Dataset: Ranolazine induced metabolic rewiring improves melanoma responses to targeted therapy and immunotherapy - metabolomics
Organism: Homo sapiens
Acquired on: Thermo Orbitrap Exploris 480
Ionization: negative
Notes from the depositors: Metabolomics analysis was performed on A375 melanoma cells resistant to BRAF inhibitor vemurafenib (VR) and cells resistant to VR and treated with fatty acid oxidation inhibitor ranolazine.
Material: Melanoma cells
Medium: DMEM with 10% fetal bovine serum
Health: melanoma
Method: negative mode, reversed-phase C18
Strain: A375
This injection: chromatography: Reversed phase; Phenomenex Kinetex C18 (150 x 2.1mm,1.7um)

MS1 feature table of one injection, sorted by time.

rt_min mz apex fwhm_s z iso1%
0.62 586.854 7.4e5 2 - -
0.62 294.928 6.4e5 2 - -
0.62 404.054 4.4e5 2 - -
0.62 447.818 3.3e5 2 - -
0.62 371.538 3.2e5 6 - -
0.62 230.007 2.4e5 2 - -
0.62 189.052 2.0e5 2 - -
0.62 544.797 1.8e5 3 - -
0.62 659.885 1.7e5 4 - -
0.62 260.026 1.7e5 3 - -
0.62 201.071 1.5e5 1 - -
0.62 769.920 6.9e5 1 - -
0.62 476.993 1.7e5 1 - -
0.63 867.897 2.9e5 2 - -
0.63 787.032 2.5e5 2 - -
0.63 287.841 2.2e5 3 - -
0.63 599.882 2.0e5 2 - -
0.63 324.094 4.3e5 1 - -
0.63 625.948 4.1e5 1 - -
0.63 316.012 3.6e5 1 - -
0.63 261.073 3.1e5 5 - -
0.63 188.866 2.0e5 3 - -
0.63 300.049 1.9e5 3 - -
0.64 80.975 4.8e5 3 - -
0.64 214.049 3.4e5 3 - -
0.64 206.002 6.6e5 1 - -
0.64 164.838 3.0e5 1 - -
0.65 408.745 7.0e5 1 - -
0.65 504.677 6.8e5 1 - -
0.65 110.899 4.1e5 1 - -
0.65 354.780 7.2e5 1 - -
0.65 104.035 2.7e5 3 - -
0.66 174.931 4.5e5 1 - -
0.66 181.966 3.2e5 2 - -
0.66 236.931 2.8e5 1 - -
0.66 480.896 7.3e5 1 - -
0.66 310.906 7.3e5 1 - -
0.66 478.899 6.9e5 1 - -
0.66 244.916 6.8e5 1 - -
0.66 244.898 6.8e5 1 - -
0.66 124.007 6.5e5 2 - -
0.66 145.062 6.3e5 2 - -
0.66 392.909 5.6e5 1 - -
0.66 464.883 5.0e5 1 - -
0.66 398.875 4.8e5 1 - -
0.66 466.880 4.7e5 1 - -
0.66 342.931 3.9e5 1 - -
0.66 260.910 3.5e5 2 - -
0.66 178.007 3.2e5 1 - -
0.66 145.999 2.9e5 1 - -
0.66 400.872 2.8e5 1 - -
0.66 342.913 2.3e5 2 - -
0.66 252.947 6.6e5 2 - -
0.66 87.009 6.5e5 3 - -
0.66 184.960 6.3e5 2 - -
0.66 586.944 5.7e5 1 - -
0.66 572.928 5.6e5 1 - -
0.66 378.956 4.5e5 3 - -
0.66 336.948 4.4e5 1 - -
0.66 200.973 4.2e5 2 - -
0.66 504.923 4.1e5 1 - -
0.66 560.902 4.0e5 1 - -
0.66 98.025 3.8e5 3 - -
0.66 490.907 3.4e5 1 - -
0.66 644.902 3.4e5 1 - -
0.66 642.905 3.2e5 1 - -
0.66 186.957 3.2e5 1 - -
0.66 282.057 3.1e5 1 - -
0.66 556.915 3.0e5 2 - -
0.66 254.926 2.9e5 2 - -
0.66 630.886 2.8e5 1 - -
0.66 364.940 2.7e5 3 - -
0.66 206.010 2.5e5 1 - -
0.66 518.917 2.4e5 2 - -
0.66 320.935 2.3e5 2 - -
0.66 712.889 2.2e5 1 - -
0.66 424.934 2.0e5 1 - -
0.66 246.895 2.0e5 1 - -
0.66 726.905 2.0e5 1 - -
0.66 85.004 2.0e5 6 - -
0.66 558.912 2.0e5 1 - -
0.66 298.932 1.9e5 2 - -
0.66 240.081 1.7e5 4 - -
0.67 498.957 6.3e5 3 - -
0.67 580.960 6.2e5 3 - -
0.67 217.048 5.8e5 1 - -
0.67 460.959 5.6e5 3 - -
0.67 666.950 5.4e5 2 - -
0.67 422.919 5.1e5 1 - -
0.67 246.960 4.8e5 3 - -
0.67 668.947 4.3e5 1 - -
0.67 227.065 3.8e5 2 - -
0.67 242.080 3.7e5 5 - -
0.67 200.955 3.6e5 1 - -
0.67 692.991 3.4e5 3 - -
0.67 654.931 3.4e5 2 - -
0.67 408.904 3.2e5 1 - -
0.67 382.550 2.9e5 2 - -
0.67 402.938 2.6e5 1 - -
0.67 638.918 2.5e5 1 - -
0.67 816.940 2.2e5 1 - -
0.67 320.034 2.1e5 4 - -
0.67 71.014 2.0e5 1 - -
0.67 462.956 2.0e5 2 - -
0.67 830.956 1.9e5 2 - -
0.67 602.918 1.8e5 1 - -
0.67 750.950 1.8e5 1 - -
0.67 566.944 1.8e5 3 - -
0.67 504.902 1.5e5 1 - -
0.67 432.948 5.7e5 4 - -
0.67 542.962 4.8e5 4 - -
0.67 141.013 4.4e5 2 - -
0.67 514.951 4.0e5 4 - -
0.67 652.934 3.9e5 2 - -
0.67 528.946 3.5e5 3 - -
0.67 446.943 3.4e5 3 - -
0.67 678.975 3.3e5 3 - -
0.67 124.002 3.0e5 5 - -
0.67 336.930 3.0e5 4 - -
0.67 734.937 2.7e5 2 - -
0.67 744.966 2.5e5 3 - -
0.67 151.061 2.5e5 1 - -
0.67 692.952 2.4e5 4 - -
0.67 600.920 2.2e5 1 - -
0.67 500.954 2.1e5 3 - -
0.67 586.905 1.8e5 1 - -
0.67 544.959 1.8e5 4 - -
0.67 514.930 1.7e5 3 - -
0.67 668.928 1.4e5 2 - -
0.67 284.916 1.2e5 2 - -
0.68 154.062 5.9e5 2 - -
0.68 196.059 5.9e5 1 - -
0.68 346.056 5.0e5 1 - -
0.68 418.950 2.9e5 3 - -
0.68 68.014 2.5e5 2 - -
0.68 458.074 2.4e5 2 - -
0.68 418.933 2.4e5 3 - -
0.68 500.936 2.0e5 3 - -
0.68 540.054 2.6e5 1 - -
0.68 380.953 1.4e5 2 - -
0.68 119.035 1.4e5 2 - -
0.69 129.056 6.0e5 1 - -
0.69 143.071 2.8e5 2 - -
0.69 117.056 2.8e5 1 - -
0.69 121.030 2.7e5 8 - -
0.69 430.068 6.9e5 1 - -
0.69 690.093 6.8e5 1 - -
0.69 622.106 5.6e5 1 - -
0.69 512.072 5.4e5 1 - -
0.69 464.112 4.7e5 1 - -
0.69 273.098 4.4e5 1 - -
0.69 704.109 4.2e5 2 - -
0.69 115.040 3.6e5 5 - -
0.69 594.075 3.2e5 1 - -
0.69 676.078 3.2e5 1 - -
0.69 772.096 2.9e5 2 - -
0.69 502.043 2.7e5 1 - -
0.69 157.087 2.6e5 9 - -
0.69 241.108 2.6e5 1 - -
0.69 498.056 2.3e5 3 - -
0.69 580.059 1.7e5 2 - -
0.69 774.955 1.3e5 2 - -
0.70 624.965 4.8e5 3 - -
0.70 74.025 4.6e5 4 - -
0.70 662.963 4.0e5 3 - -
0.70 706.968 3.7e5 3 - -
0.70 610.950 3.6e5 3 - -
0.70 758.981 3.5e5 4 - -
0.70 855.000 3.0e5 2 - -
0.70 375.015 2.9e5 7 - -
0.70 161.046 2.7e5 5 - -
0.70 840.984 2.1e5 4 - -
0.70 569.005 1.5e5 3 - -
0.70 582.957 1.5e5 3 - -
0.70 847.989 1.3e5 6 - -
0.70 426.982 6.6e5 7 - -
0.70 528.967 5.8e5 5 - -
0.70 590.989 5.7e5 4 - -
0.70 306.981 5.3e5 7 - -
0.70 772.997 5.2e5 2 - -
0.70 865.029 4.7e5 3 - -
0.70 879.044 4.7e5 3 - -
0.70 307.027 4.2e5 5 - -
0.70 524.005 3.9e5 4 - -
0.70 101.024 3.9e5 42 - -
0.70 610.970 3.1e5 5 - -
0.70 813.016 2.9e5 4 - -
0.70 799.000 2.9e5 4 - -
0.70 70.338 2.8e5 4 - -
0.70 635.040 2.6e5 3 - -
0.70 782.942 2.6e5 5 - -
0.70 129.006 2.6e5 9 - -
0.70 293.012 2.5e5 5 - -
0.70 374.969 2.5e5 8 - -
0.70 626.962 2.4e5 2 - -
0.70 68.780 2.2e5 4 - -
0.70 732.016 1.8e5 4 - -
0.70 471.991 1.8e5 3 - -
0.70 946.949 1.3e5 4 - -
0.70 626.944 1.2e5 2 - -
